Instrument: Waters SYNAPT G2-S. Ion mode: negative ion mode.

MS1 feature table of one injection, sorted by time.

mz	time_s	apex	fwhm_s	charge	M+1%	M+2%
415.162	124	2.3e3	9	-	-	-
509.167	124	1.6e3	7	-	-	-
338.128	124	1.2e3	7	-	-	-
157.014	124	5.7e2	7	-	-	-
229.017	125	3.7e3	4	-	-	-
256.976	125	2.9e3	4	-	-	-
623.126	125	2.3e3	8	-	-	-
356.098	125	1.6e3	4	-	-	-
290.035	125	1.4e3	7	-	-	-
676.162	125	1.2e3	4	-	-	-
276.006	125	1.1e3	4	-	-	-
209.046	125	7.9e2	9	-	-	-
103.003	125	6.9e2	7	-	-	-
609.148	126	4.1e3	8	1	28	-
191.035	126	3.8e3	3	-	-	-
195.066	126	2.9e3	5	-	-	-
387.131	126	2.6e3	7	-	-	-
289.003	126	2.0e3	5	-	-	-
324.059	126	2.0e3	4	-	-	-
317.034	126	2.0e3	11	-	-	-
253.072	126	1.9e3	6	-	-	-
290.070	126	1.7e3	4	-	-	-
511.057	126	1.2e3	4	-	-	-
288.001	126	1.0e3	3	-	-	-
211.061	126	9.3e2	7	-	-	-
319.049	126	7.1e2	11	-	-	-
172.098	126	6.2e2	8	-	-	-
262.077	126	5.0e2	6	-	-	-
248.096	127	6.1e3	4	-	-	-
364.017	127	4.5e3	4	-	-	-
383.099	127	4.1e3	3	-	-	-
258.134	127	2.3e3	7	-	-	-
291.018	127	2.3e3	3	-	-	-
332.082	127	2.3e3	4	-	-	-
244.029	127	1.7e3	3	-	-	-
681.161	127	1.2e3	4	-	-	-
123.008	127	9.4e2	4	-	-	-
192.982	127	8.0e2	4	-	-	-
320.117	127	6.7e2	7	-	-	-
285.136	127	5.5e2	6	-	-	-
302.070	127	4.5e2	6	-	-	-
598.086	128	3.6e3	3	-	-	-
137.024	128	2.0e3	6	-	-	-
264.984	128	1.3e3	4	-	-	-
353.089	128	1.2e3	10	-	-	-
299.024	128	9.8e2	8	-	-	-
159.031	128	7.1e2	5	-	-	-
211.028	128	7.1e2	7	-	-	-
187.097	128	7.0e2	5	-	-	-
363.130	128	3.7e2	9	-	-	-
315.018	129	3.1e3	4	-	-	-
123.044	129	1.8e3	4	-	-	-
395.029	129	1.7e3	5	-	-	-
679.136	129	1.6e3	4	-	-	-
274.987	129	1.4e3	4	-	-	-
245.450	129	1.3e3	7	-	-	-
311.072	129	1.1e3	9	-	-	-
528.987	130	3.8e3	4	-	-	-
176.018	130	3.4e3	4	-	-	-
245.592	130	3.1e3	4	-	-	-
220.062	130	3.1e3	4	-	-	-
491.033	130	2.9e3	4	-	-	-
245.422	130	2.4e3	4	-	-	-
594.152	130	2.4e3	7	1	24	-
245.381	130	1.9e3	4	-	-	-
405.212	130	1.8e3	4	-	-	-
245.346	130	1.8e3	3	-	-	-
703.203	130	1.6e3	4	-	-	-
324.969	130	1.5e3	4	-	-	-
259.119	130	7.6e2	11	-	-	-
152.035	130	4.3e2	7	-	-	-
663.199	130	3.8e2	8	-	-	-
601.088	130	3.7e2	6	-	-	-
633.187	131	5.2e3	5	-	-	-
375.132	131	4.9e3	4	-	-	-
457.183	131	3.4e3	4	-	-	-
266.994	131	3.4e3	6	-	-	-
241.119	131	3.0e3	5	-	-	-
290.107	131	2.9e3	10	-	-	-
278.107	131	2.7e3	9	-	-	-
357.120	131	2.2e3	4	-	-	-
137.060	131	1.9e3	7	-	-	-
661.182	131	1.5e3	5	-	-	-
263.003	131	1.5e3	10	-	-	-
333.119	131	1.4e3	7	-	-	-
159.066	132	6.0e3	4	-	-	-
230.103	132	4.2e3	5	-	-	-
181.050	132	4.0e3	7	-	-	-
129.055	132	3.5e3	4	-	-	-
279.000	132	3.4e3	6	-	-	-
214.108	132	2.4e3	5	-	-	-
334.097	132	2.2e3	10	-	-	-
385.114	132	2.2e3	5	-	-	-
378.160	132	2.1e3	7	-	-	-
274.004	132	1.9e3	7	-	-	-
348.131	132	1.9e3	7	-	-	-
709.108	132	1.8e3	6	-	-	-
391.161	132	1.3e3	5	-	-	-
347.133	132	1.2e3	6	-	-	-
327.072	132	1.2e3	10	-	-	-
240.982	132	7.7e2	4	-	-	-
458.022	132	7.7e2	5	-	-	-
128.035	132	7.5e2	5	-	-	-
218.013	132	6.9e2	14	-	-	-
189.077	132	6.8e2	7	-	-	-
304.087	132	6.1e2	21	-	-	-
243.124	132	5.5e2	9	-	-	-
201.022	132	5.1e2	7	-	-	-
480.005	134	4.4e3	5	-	-	-
307.086	134	4.1e3	4	-	-	-
363.166	134	4.0e3	7	1	15	-
336.113	134	3.8e3	4	-	-	-
463.089	134	3.4e3	6	-	-	-
247.029	134	3.0e3	5	-	-	-
188.093	134	2.8e3	5	-	-	-
435.142	134	2.1e3	4	-	-	-
212.455	134	1.7e3	7	-	-	-
345.119	134	1.1e3	10	-	-	-
628.172	134	6.6e2	9	-	-	-
301.039	135	5.8e3	3	-	-	-
193.035	135	3.6e3	6	-	-	-
257.049	135	2.9e3	3	-	-	-
302.036	135	2.0e3	9	-	-	-
425.012	135	1.8e3	5	-	-	-
573.080	135	1.6e3	6	-	-	-
279.102	135	1.6e3	6	-	-	-
593.073	135	1.3e3	6	-	-	-
647.169	135	8.9e2	4	-	-	-
150.032	135	6.6e2	5	-	-	-
212.357	135	4.9e2	4	-	-	-
389.182	136	4.4e3	4	-	-	-
246.992	136	4.3e3	10	1	11	-
270.992	136	2.9e3	8	-	-	-
590.158	136	2.4e3	7	-	-	-
327.109	136	2.3e3	4	-	-	-
377.146	136	2.1e3	9	-	-	-
513.072	136	1.4e3	5	-	-	-
499.092	136	1.2e3	4	-	-	-
212.446	136	1.1e3	7	-	-	-
630.187	136	9.2e2	7	-	-	-
212.391	136	7.4e2	5	-	-	-
272.991	136	7.3e2	9	-	-	-
226.018	136	7.2e2	14	-	-	-
159.030	136	4.4e2	5	-	-	-
433.170	136	4.1e2	15	-	-	-
270.008	137	2.2e3	10	-	-	-
239.059	137	1.5e3	4	-	-	-
334.133	137	1.0e3	7	-	-	-
376.144	137	1.0e3	21	-	-	-
212.402	137	9.8e2	6	-	-	-
345.040	137	8.5e2	12	-	-	-
413.146	137	8.1e2	9	-	-	-
349.148	137	8.0e2	5	-	-	-
212.425	137	6.8e2	6	-	-	-
300.055	137	6.8e2	6	-	-	-
167.071	137	6.6e2	13	-	-	-
445.208	137	6.5e2	8	-	-	-
345.155	137	6.3e2	11	-	-	-
288.090	137	6.0e2	4	-	-	-
209.045	137	3.9e2	5	-	-	-
250.072	138	4.8e3	6	-	-	-
371.135	138	2.5e3	5	-	-	-
413.092	138	2.2e3	3	1	28	-
211.061	138	1.7e3	4	-	-	-
383.044	138	1.7e3	4	-	-	-
232.000	138	1.5e3	10	-	-	-
343.103	138	1.1e3	5	-	-	-
621.110	138	8.7e2	10	-	-	-
375.084	138	8.0e2	4	-	-	-
489.128	138	7.7e2	6	-	-	-
157.014	138	4.7e2	7	-	-	-
383.098	138	4.3e2	5	-	-	-
318.102	139	3.7e3	6	-	-	-
274.010	139	3.1e3	14	-	-	-
167.035	139	3.1e3	6	-	-	-
378.159	139	2.2e3	9	-	-	-
420.182	139	1.7e3	12	-	-	-
248.096	139	1.7e3	6	-	-	-
215.092	139	1.5e3	4	-	-	-
207.066	139	1.1e3	4	-	-	-
273.091	140	5.2e3	4	-	-	-
353.034	140	4.5e3	17	1	21	-
417.177	140	4.0e3	5	-	-	-
263.023	140	3.9e3	3	-	-	-
355.139	140	1.8e3	4	-	-	-
806.382	140	1.4e3	8	-	-	-
461.074	140	1.3e3	7	-	-	-
393.141	140	1.2e3	5	-	-	-
329.087	140	7.5e2	7	-	-	-
304.122	140	6.3e2	12	-	-	-
681.133	140	5.0e2	8	-	-	-
153.019	141	4.7e3	4	-	-	-
289.039	141	4.5e3	9	-	-	-
449.109	141	4.2e3	6	1	23	-
330.066	141	2.7e3	6	-	-	-
337.151	141	2.6e3	3	-	-	-
405.215	141	2.4e3	5	-	-	-
551.150	141	2.2e3	3	-	-	-
549.256	141	2.0e3	4	-	-	-
297.062	141	1.6e3	5	-	-	-
361.151	141	1.2e3	4	-	-	-
275.004	141	1.2e3	12	-	-	-
344.183	141	1.1e3	5	-	-	-
169.014	141	9.8e2	5	-	-	-
121.029	141	8.3e2	7	-	-	-
269.043	141	8.2e2	7	-	-	-
375.167	141	7.3e2	12	-	-	-
351.019	141	6.4e2	13	-	-	-
567.250	142	1.6e3	11	-	-	-
315.103	142	1.4e3	4	-	-	-
181.014	142	1.3e3	4	-	-	-
365.181	142	9.4e2	6	-	-	-
227.129	142	8.6e2	11	-	-	-
349.144	142	6.2e2	9	-	-	-
443.193	142	5.9e2	23	-	-	-
433.116	142	5.3e2	8	-	-	-
128.035	142	5.1e2	6	-	-	-
213.077	143	6.1e3	5	-	-	-
290.107	143	4.2e3	7	1	12	-
164.071	143	3.2e3	10	-	-	-
216.124	143	2.8e3	4	-	-	-
331.139	143	1.5e3	7	-	-	-
147.045	143	1.1e3	17	-	-	-
229.018	143	1.0e3	8	-	-	-
178.027	143	9.3e2	14	-	-	-
296.061	143	8.8e2	4	-	-	-
209.083	143	7.8e2	6	-	-	-
300.144	143	6.6e2	9	-	-	-
274.075	143	5.5e2	12	-	-	-
295.085	143	3.8e2	9	-	-	-
374.131	143	3.7e2	8	-	-	-
563.236	145	3.1e3	5	-	-	-
427.071	145	2.5e3	10	1	25	-
804.367	145	2.4e3	7	-	-	-
595.131	145	2.1e3	5	-	-	-
169.087	145	1.5e3	5	-	-	-
216.981	145	1.5e3	14	-	-	-
259.995	145	1.5e3	13	-	-	-
162.023	145	1.3e3	7	-	-	-
285.135	145	1.2e3	10	-	-	-
383.138	145	1.0e3	6	-	-	-
292.122	145	9.6e2	6	-	-	-
228.088	145	9.0e2	9	-	-	-
392.139	145	8.1e2	7	-	-	-
209.045	145	4.4e2	6	-	-	-
456.155	146	5.3e3	3	-	-	-
580.226	146	2.5e3	7	-	-	-
625.142	146	2.4e3	6	-	-	-
306.102	146	2.1e3	6	-	-	-
424.166	146	2.0e3	4	-	-	-
272.151	146	1.7e3	5	-	-	-
336.112	146	9.4e2	6	-	-	-
399.040	146	6.8e2	8	-	-	-
425.058	146	4.7e2	8	-	-	-
353.128	146	4.4e2	6	-	-	-
361.114	147	6.0e3	6	1	21	-
259.028	147	4.5e3	6	-	-	-
203.129	147	4.3e3	4	-	-	-
171.102	147	1.8e3	5	-	-	-
359.135	147	1.6e3	10	-	-	-
463.089	147	1.2e3	7	-	-	-
258.135	147	1.2e3	4	-	-	-
511.055	147	9.2e2	13	-	-	-
259.119	147	7.7e2	10	-	-	-
133.030	147	4.5e2	16	-	-	-
233.013	147	4.0e2	4	-	-	-
333.156	148	4.3e3	4	-	-	-
212.093	148	4.1e3	3	-	-	-
276.091	148	3.9e3	4	-	-	-
279.018	148	2.8e3	4	-	-	-
557.295	148	2.6e3	3	-	-	-
177.056	148	1.3e3	4	-	-	-
223.061	148	1.3e3	7	-	-	-
345.156	148	1.1e3	4	-	-	-
351.131	148	9.8e2	7	-	-	-
429.086	148	7.7e2	5	-	-	-
260.988	148	7.6e2	6	-	-	-
239.070	148	6.8e2	12	-	-	-
369.084	148	6.8e2	12	-	-	-
257.049	148	6.8e2	8	-	-	-
578.248	148	6.6e2	7	-	-	-
468.191	148	6.1e2	7	-	-	-
537.198	149	2.0e3	3	1	33	-
389.146	149	1.8e3	4	-	-	-
391.161	149	1.8e3	8	-	-	-
271.167	149	1.7e3	3	-	-	-
242.103	149	1.5e3	4	-	-	-
523.183	149	1.3e3	8	-	-	-
651.123	149	1.1e3	3	-	-	-
199.098	149	1.1e3	22	-	-	-
431.192	149	8.5e2	5	-	-	-
346.133	149	8.2e2	8	-	-	-
324.073	149	7.2e2	5	-	-	-
289.166	149	4.6e2	22	-	-	-
412.121	149	4.3e2	6	-	-	-
408.094	149	3.9e2	17	-	-	-
202.109	149	3.8e2	4	-	-	-
431.156	149	3.4e2	15	-	-	-
336.073	150	6.0e3	4	-	-	-
157.087	150	5.4e3	5	-	-	-
580.263	150	3.5e3	7	1	28	-
129.055	150	2.4e3	5	-	-	-
252.089	150	1.9e3	8	-	-	-
228.124	150	1.8e3	5	-	-	-
257.012	150	1.4e3	11	-	-	-
513.107	150	1.3e3	8	-	-	-
191.020	150	1.1e3	21	-	-	-
429.214	150	9.4e2	9	-	-	-
330.101	150	5.5e2	11	-	-	-
527.091	150	4.8e2	28	-	-	-
101.024	150	4.0e2	5	-	-	-
237.078	150	3.7e2	10	-	-	-
649.216	150	3.4e2	9	-	-	-
193.035	151	6.1e3	5	-	-	-
113.024	151	5.0e3	5	-	-	-
222.077	151	4.3e3	5	-	-	-
405.213	151	4.0e3	4	-	-	-
308.117	151	3.6e3	8	1	19	-
244.121	151	2.5e3	9	-	-	-
371.098	151	1.1e3	4	-	-	-
405.141	151	5.6e2	16	-	-	-
131.035	151	5.1e2	7	-	-	-
244.009	151	4.8e2	8	-	-	-
433.174	151	4.1e2	7	-	-	-
331.177	151	4.1e2	5	-	-	-
121.029	152	6.0e3	4	-	-	-
239.092	152	4.9e3	4	-	-	-
644.109	152	4.9e3	4	1	35	-
131.071	152	4.1e3	3	-	-	-
456.158	152	3.4e3	7	-	-	-
371.134	152	2.4e3	4	-	-	-
229.145	152	2.1e3	3	-	-	-
260.060	152	1.8e3	4	-	-	-
195.103	152	1.6e3	6	-	-	-
367.014	152	1.6e3	23	1	17	-
666.093	152	1.2e3	4	-	-	-
258.135	152	1.2e3	6	-	-	-
699.102	152	1.1e3	4	-	-	-
499.092	152	1.1e3	8	-	-	-
401.148	152	8.6e2	17	-	-	-
535.110	152	6.6e2	5	-	-	-
261.044	152	6.1e2	7	-	-	-
144.045	152	6.1e2	10	-	-	-
671.196	152	5.6e2	7	-	-	-
836.303	152	5.6e2	6	-	-	-
111.008	152	5.5e2	22	-	-	-
259.061	152	4.3e2	23	-	-	-
251.070	152	3.8e2	4	-	-	-
245.535	152	3.8e2	10	-	-	-
201.113	153	4.9e3	5	1	14	-
121.066	153	2.2e3	16	1	13	-
318.102	153	1.8e3	7	-	-	-
351.070	153	1.5e3	10	-	-	-
155.108	153	1.1e3	5	-	-	-
386.075	153	7.7e2	4	-	-	-
301.129	153	5.8e2	11	-	-	-
654.215	153	5.3e2	10	-	-	-
213.077	154	2.6e3	8	-	-	-
222.026	154	1.7e3	5	-	-	-
377.182	154	1.3e3	8	-	-	-
287.056	154	1.3e3	12	-	-	-
629.200	154	1.1e3	4	-	-	-
394.154	154	8.1e2	5	-	-	-
355.141	154	5.5e2	10	-	-	-
301.178	154	5.3e2	6	-	-	-
266.995	156	5.3e3	22	1	15	-
292.123	156	2.7e3	6	-	-	-
417.143	156	2.5e3	5	-	-	-
139.040	156	1.7e3	10	-	-	-
399.131	156	1.7e3	4	-	-	-
373.114	156	1.4e3	7	-	-	-
669.204	156	9.6e2	5	-	-	-
373.150	156	8.1e2	10	-	-	-
407.193	156	6.7e2	7	-	-	-
190.018	156	5.5e2	31	-	-	-
233.972	156	5.0e2	13	-	-	-
288.092	156	4.8e2	9	-	-	-
480.006	157	5.8e3	9	1	15	15
247.019	157	2.8e3	17	1	10	-
397.151	157	2.8e3	5	-	-	-
387.131	157	2.7e3	6	-	-	-
332.118	157	2.7e3	6	1	26	-
285.171	157	2.6e3	3	-	-	-
294.098	157	2.6e3	4	-	-	-
513.015	157	2.5e3	8	1	25	-
446.995	157	2.3e3	11	-	-	-
289.083	157	1.5e3	3	-	-	-
419.192	157	1.3e3	9	-	-	-
245.482	157	4.7e2	9	-	-	-
374.182	158	3.1e3	3	-	-	-
337.151	158	1.7e3	4	-	-	-
132.045	158	1.6e3	16	-	-	-
590.285	158	1.2e3	26	1	33	-
363.168	158	6.9e2	15	-	-	-
191.035	158	6.1e2	5	-	-	-
154.014	158	4.7e2	19	-	-	-
252.052	159	6.2e3	4	-	-	-
253.051	159	4.3e3	3	-	-	-
201.113	159	3.6e3	4	-	-	-
848.302	159	2.5e3	7	1	42	-
